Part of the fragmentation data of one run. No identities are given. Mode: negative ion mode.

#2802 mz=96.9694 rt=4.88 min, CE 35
* 53.0025[84]
* 59.9087[68]
* 62.9547[72]
* 69.0229[69]
* 71.9849[94]
* 78.9588[999]
* 79.9570[588]

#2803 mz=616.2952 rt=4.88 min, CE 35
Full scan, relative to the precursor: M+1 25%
* 53.9141[183]
* 58.0225[175]
* 124.9515[184]
* 139.0534[188]
* 161.9363[167]
* 327.3108[187]
* 616.2939[999]

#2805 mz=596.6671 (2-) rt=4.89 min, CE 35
* 78.9587[877]
* 91.7099[100]
* 96.9693[118]
* 103.3388[105]
* 111.0195[301]
* 122.9862[101]
* 128.0345[112]
* 158.9249[352]
* 256.8233[98]
* 272.9567[133]
* 305.0182[152]
* 323.0291[143]
* 371.6382[106]
* 384.9844[170]
* 402.9940[454]
* 442.1948[109]
* 443.1987[116]
* 587.1610[126]
* 596.6664[999]
* 603.2625[207]
* 1061.2720[106]
* 1171.9568[108]

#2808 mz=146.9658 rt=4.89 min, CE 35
* 61.9881[999]

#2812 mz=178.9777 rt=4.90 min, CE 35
* 58.0315[150]
* 90.9978[999]
* 134.9876[966]
* 175.1004[161]

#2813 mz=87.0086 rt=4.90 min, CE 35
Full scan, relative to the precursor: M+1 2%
* 56.4659[999]
* 78.4030[831]

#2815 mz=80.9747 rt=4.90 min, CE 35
* 55.6450[999]
* 56.1368[905]
* 64.9944[897]
* 66.1709[946]
* 76.5486[946]

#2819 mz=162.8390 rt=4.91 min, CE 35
* 54.9733[578]
* 61.9880[926]
* 140.1287[542]
* 148.9880[562]
* 162.8385[999]

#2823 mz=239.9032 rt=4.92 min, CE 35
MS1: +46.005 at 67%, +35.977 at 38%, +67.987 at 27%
* 63.9754[723]
* 99.9100[775]
* 143.9415[744]
* 149.9798[725]
* 149.9988[999]
* 150.0054[790]
* 232.1397[782]

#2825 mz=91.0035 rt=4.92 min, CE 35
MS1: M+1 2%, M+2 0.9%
* 52.7810[999]
* 60.0149[953]
* 79.9296[946]

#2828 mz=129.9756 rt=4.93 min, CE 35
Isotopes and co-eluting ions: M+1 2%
* 53.8828[14]
* 57.1587[13]
* 59.1170[13]
* 61.9881[999]
* 72.6868[15]
* 94.2669[12]
* 105.2171[12]
* 113.2480[14]
* 116.7269[14]

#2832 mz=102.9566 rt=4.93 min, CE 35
* 58.8402[870]
* 63.8938[868]
* 76.9196[862]
* 89.5838[944]
* 96.3892[999]
* 96.5814[900]
* 97.8013[883]
* 101.4169[916]

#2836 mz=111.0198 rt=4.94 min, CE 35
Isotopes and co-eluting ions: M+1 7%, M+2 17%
* 53.1783[740]
* 61.5407[593]
* 62.7054[547]
* 70.2476[644]
* 103.2681[673]
* 111.0197[999]

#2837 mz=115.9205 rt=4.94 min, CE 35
* 63.0433[347]
* 63.9725[347]
* 73.9995[367]
* 77.9847[338]
* 87.0932[320]
* 99.9254[999]
* 115.9205[620]

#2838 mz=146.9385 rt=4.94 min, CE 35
* 61.9881[999]

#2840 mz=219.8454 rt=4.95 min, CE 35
* 88.0400[999]
* 121.1359[510]
* 147.0852[749]
* 165.8871[519]
* 168.1175[476]

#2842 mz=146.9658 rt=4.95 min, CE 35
* 61.9881[999]

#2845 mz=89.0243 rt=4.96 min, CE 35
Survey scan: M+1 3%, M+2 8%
* 51.2366[130]
* 57.3134[116]
* 74.0941[123]
* 74.1410[112]
* 81.4680[130]
* 89.0241[999]

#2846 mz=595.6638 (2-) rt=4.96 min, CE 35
* 78.9588[354]
* 88.0400[35]
* 96.9690[56]
* 111.0194[76]
* 127.0504[27]
* 128.0349[37]
* 149.7301[26]
* 158.9250[199]
* 176.9354[67]
* 207.0768[27]
* 272.9565[130]
* 305.0179[51]
* 323.0286[60]
* 384.9846[131]
* 402.9947[261]
* 442.1932[105]
* 586.6582[34]
* 595.6636[999]
* 603.2635[128]
* 604.2673[33]
* 788.3325[80]
* 789.3348[39]

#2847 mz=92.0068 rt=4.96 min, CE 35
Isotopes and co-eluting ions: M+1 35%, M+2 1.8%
* 53.5116[797]
* 56.6865[867]
* 58.6138[999]
* 59.9498[839]
* 64.3229[905]
* 70.6932[836]
* 83.1576[845]
* 87.0332[951]
* 87.1291[869]

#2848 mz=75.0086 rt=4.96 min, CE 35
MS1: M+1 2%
* 54.3220[260]
* 56.7197[232]
* 75.0083[999]

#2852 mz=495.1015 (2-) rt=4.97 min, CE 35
* 78.9588[881]
* 128.0349[475]
* 134.0466[125]
* 143.0459[462]
* 146.0452[138]
* 158.9249[121]
* 173.5434[334]
* 179.0459[125]
* 208.0366[129]
* 210.0880[121]
* 254.0779[257]
* 272.0892[278]
* 339.0775[141]
* 346.0557[167]
* 371.0511[302]
* 408.0120[299]
* 451.0146[130]
* 486.0949[129]
* 495.1010[999]
* 686.1448[142]
* 718.1125[630]
* 719.1191[172]

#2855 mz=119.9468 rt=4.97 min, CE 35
* 61.9881[999]
* 71.0128[76]
* 107.8986[73]
* 110.8958[73]

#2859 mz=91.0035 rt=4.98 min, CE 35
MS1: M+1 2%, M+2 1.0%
* 50.6312[701]
* 51.1988[628]
* 55.8151[887]
* 63.3683[789]
* 65.7905[832]
* 66.0239[706]
* 70.6728[999]
* 72.6862[686]
* 73.9670[669]
* 84.4525[713]
* 89.1132[811]

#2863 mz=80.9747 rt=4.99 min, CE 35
* 51.3028[863]
* 62.7065[999]
* 69.4754[956]

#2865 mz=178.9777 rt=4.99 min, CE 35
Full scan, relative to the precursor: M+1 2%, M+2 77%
* 54.9597[164]
* 90.9978[999]
* 134.9877[816]
* 144.9214[144]

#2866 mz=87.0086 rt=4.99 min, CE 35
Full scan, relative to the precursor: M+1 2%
* 54.1965[999]
* 58.6671[967]
* 75.4308[823]
* 81.3568[867]
* 87.0083[948]

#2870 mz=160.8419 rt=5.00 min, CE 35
* 77.8863[488]
* 104.9858[905]
* 132.9813[598]
* 160.8414[999]

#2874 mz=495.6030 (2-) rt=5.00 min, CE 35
* 53.7672[290]
* 63.9753[258]
* 75.6655[248]
* 78.9586[999]
* 99.0557[289]
* 100.7199[240]
* 115.4334[310]
* 128.0347[791]
* 143.0457[704]
* 146.9601[296]
* 149.9794[324]
* 150.0000[332]
* 272.0886[380]
* 291.5851[270]
* 300.8578[287]
* 308.4641[250]
* 381.4700[287]
* 451.0174[261]
* 495.6025[359]
* 536.1215[279]
* 718.1152[833]
* 879.2512[303]

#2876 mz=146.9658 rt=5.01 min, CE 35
* 61.9881[999]

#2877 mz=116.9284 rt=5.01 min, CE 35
* 73.0290[147]
* 84.9249[40]
* 99.9255[999]
* 116.9282[726]

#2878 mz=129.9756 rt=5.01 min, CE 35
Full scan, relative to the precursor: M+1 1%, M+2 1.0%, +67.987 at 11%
* 61.9881[999]
* 62.2552[12]
* 71.3365[12]
* 86.0656[12]
* 88.5445[14]
* 89.8646[12]
* 97.6291[11]
* 98.2851[12]

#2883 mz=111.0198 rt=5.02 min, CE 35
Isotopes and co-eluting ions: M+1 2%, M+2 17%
* 72.3217[844]
* 73.1436[787]
* 111.0193[999]

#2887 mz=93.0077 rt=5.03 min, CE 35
* 83.9901[995]
* 90.2055[999]

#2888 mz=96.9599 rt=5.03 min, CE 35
* 66.9520[56]
* 78.9587[905]
* 79.9570[568]
* 96.9598[999]

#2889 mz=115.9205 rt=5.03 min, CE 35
* 60.5320[418]
* 62.1054[488]
* 63.4330[576]
* 81.1920[423]
* 90.4349[468]
* 93.8040[424]
* 99.9253[999]
* 104.5964[490]
* 113.7737[468]
* 115.9203[529]

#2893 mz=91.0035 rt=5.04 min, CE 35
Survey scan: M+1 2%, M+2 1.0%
* 50.0276[913]
* 50.8664[826]
* 52.1048[999]
* 55.6775[910]
* 56.3328[847]
* 64.9914[996]
* 72.8147[826]

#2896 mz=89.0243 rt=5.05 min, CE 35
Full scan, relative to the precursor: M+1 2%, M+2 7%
* 55.8902[141]
* 63.0860[144]
* 63.9530[138]
* 89.0242[999]

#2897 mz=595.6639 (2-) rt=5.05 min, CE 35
* 57.2849[35]
* 61.9880[37]
* 78.9588[478]
* 96.9689[75]
* 111.0194[92]
* 158.9249[165]
* 176.9350[59]
* 190.0630[34]
* 207.0771[50]
* 272.9577[139]
* 305.0176[48]
* 323.0280[66]
* 384.9845[113]
* 386.8620[34]
* 402.9946[262]
* 442.1934[103]
* 586.6593[85]
* 595.6633[999]
* 603.2640[150]
* 694.1876[33]
* 788.3279[92]
* 1181.6692[39]

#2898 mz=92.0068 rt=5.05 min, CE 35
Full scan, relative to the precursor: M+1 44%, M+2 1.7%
* 51.5283[831]
* 55.2400[820]
* 56.4955[999]
* 56.7489[787]
* 89.5836[861]

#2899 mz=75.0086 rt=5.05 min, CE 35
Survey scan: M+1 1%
* 52.3830[139]
* 53.3959[138]
* 55.8638[146]
* 58.4897[138]
* 69.9072[128]
* 75.0085[999]

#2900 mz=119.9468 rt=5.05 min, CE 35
* 50.0043[77]
* 61.9881[999]
* 62.6569[87]
* 69.3183[79]
* 72.8356[81]
* 78.4081[80]
* 85.6778[72]

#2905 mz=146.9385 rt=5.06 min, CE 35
* 61.9881[999]

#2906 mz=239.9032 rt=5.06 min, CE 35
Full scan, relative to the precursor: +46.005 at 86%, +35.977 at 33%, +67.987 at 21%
* 67.9789[705]
* 174.1566[865]
* 176.0776[916]
* 191.1506[898]
* 234.0459[776]
* 238.2071[999]

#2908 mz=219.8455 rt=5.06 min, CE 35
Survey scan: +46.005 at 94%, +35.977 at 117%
* 69.9671[759]
* 97.0194[848]
* 97.9513[934]
* 111.9418[694]
* 116.8542[755]
* 129.8668[819]
* 141.8593[672]
* 149.9788[857]
* 150.0047[914]
* 150.0114[999]
* 154.1441[915]
* 159.9498[726]
* 213.0373[745]

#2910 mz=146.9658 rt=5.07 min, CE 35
* 61.9881[999]

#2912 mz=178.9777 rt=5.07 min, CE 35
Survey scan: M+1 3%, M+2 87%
* 50.0671[135]
* 53.9685[130]
* 90.9979[999]
* 91.8874[141]
* 134.9876[836]
* 178.9778[190]

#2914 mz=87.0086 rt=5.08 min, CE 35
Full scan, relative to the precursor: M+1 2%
* 50.2047[860]
* 59.5158[926]
* 59.5712[926]
* 68.7831[791]
* 69.8425[999]
* 74.1640[858]
* 85.4539[834]

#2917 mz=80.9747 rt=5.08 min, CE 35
* 52.6183[657]
* 67.0934[671]
* 68.1708[999]
* 70.2650[686]

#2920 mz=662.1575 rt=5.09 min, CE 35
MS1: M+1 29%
* 78.9586[999]
* 182.9694[581]
* 217.0760[503]
* 486.2587[499]
* 512.5034[486]
* 559.9263[666]
* 583.0762[525]
* 617.2325[650]

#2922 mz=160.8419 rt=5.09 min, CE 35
* 54.5648[358]
* 89.6989[440]
* 97.7693[464]
* 121.8147[405]
* 160.8417[999]

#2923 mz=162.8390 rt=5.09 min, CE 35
* 55.9674[338]
* 61.9880[791]
* 70.0128[282]
* 70.0630[294]
* 110.0061[274]
* 118.9922[435]
* 138.0032[279]
* 162.8388[999]

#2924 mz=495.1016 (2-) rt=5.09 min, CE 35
* 51.6143[572]
* 52.7051[514]
* 55.8344[499]
* 56.4704[546]
* 58.9053[601]
* 61.9880[702]
* 62.6452[500]
* 78.9587[999]
* 79.3028[490]
* 87.4336[527]
* 121.6252[498]
* 136.5747[559]
* 143.0455[677]
* 157.6428[508]
* 179.0458[607]
* 321.6725[544]
* 339.2821[534]
* 340.0877[682]
* 385.8818[543]
* 451.0183[580]
* 467.7113[580]
* 718.1111[776]

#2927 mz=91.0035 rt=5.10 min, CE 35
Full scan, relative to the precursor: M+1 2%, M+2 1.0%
* 58.5759[835]
* 76.1122[823]
* 78.0919[999]
* 78.8073[945]

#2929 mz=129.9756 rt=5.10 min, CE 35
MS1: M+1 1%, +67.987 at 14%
* 54.3140[11]
* 55.6723[12]
* 57.8708[11]
* 60.7707[12]
* 61.9881[999]
* 62.1209[16]
* 65.2308[13]
* 77.0826[11]
* 96.5472[12]

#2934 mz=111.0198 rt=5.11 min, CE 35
* 51.8203[387]
* 53.8927[425]
* 58.2137[349]
* 58.5028[342]
* 58.8351[406]
* 61.5268[371]
* 68.4373[382]
* 80.8687[394]
* 111.0194[999]

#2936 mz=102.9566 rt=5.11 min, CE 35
* 62.4064[999]
* 67.6644[977]
* 73.8514[838]

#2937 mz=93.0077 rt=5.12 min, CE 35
* 50.7062[759]
* 56.2142[988]
* 62.1127[772]
* 62.9379[822]
* 66.8593[966]
* 67.6782[805]
* 68.4881[999]
* 73.4278[872]

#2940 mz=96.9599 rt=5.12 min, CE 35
* 55.8427[72]
* 64.7625[70]
* 72.3715[63]
* 74.2799[66]
* 78.9588[870]
* 79.9571[603]
* 96.9598[999]

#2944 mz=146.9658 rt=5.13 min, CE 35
* 61.9881[999]

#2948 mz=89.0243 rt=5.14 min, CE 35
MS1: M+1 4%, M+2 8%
* 53.0524[170]
* 56.0205[159]
* 60.0261[147]
* 89.0243[999]

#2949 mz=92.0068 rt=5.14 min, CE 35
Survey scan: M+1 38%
* 84.3423[999]

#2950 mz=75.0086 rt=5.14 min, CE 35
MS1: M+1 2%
* 54.3379[147]
* 56.1384[154]
* 57.1765[177]
* 61.1966[163]
* 66.8939[174]
* 75.0085[999]

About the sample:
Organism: Vibrio cholerae
Acquired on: Thermo Fusion Orbitrap
Sample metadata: material: bacterial cells; method: rp neg; strain: N16961 background; sample source: Bacterial origin; factor: mutanat
Title: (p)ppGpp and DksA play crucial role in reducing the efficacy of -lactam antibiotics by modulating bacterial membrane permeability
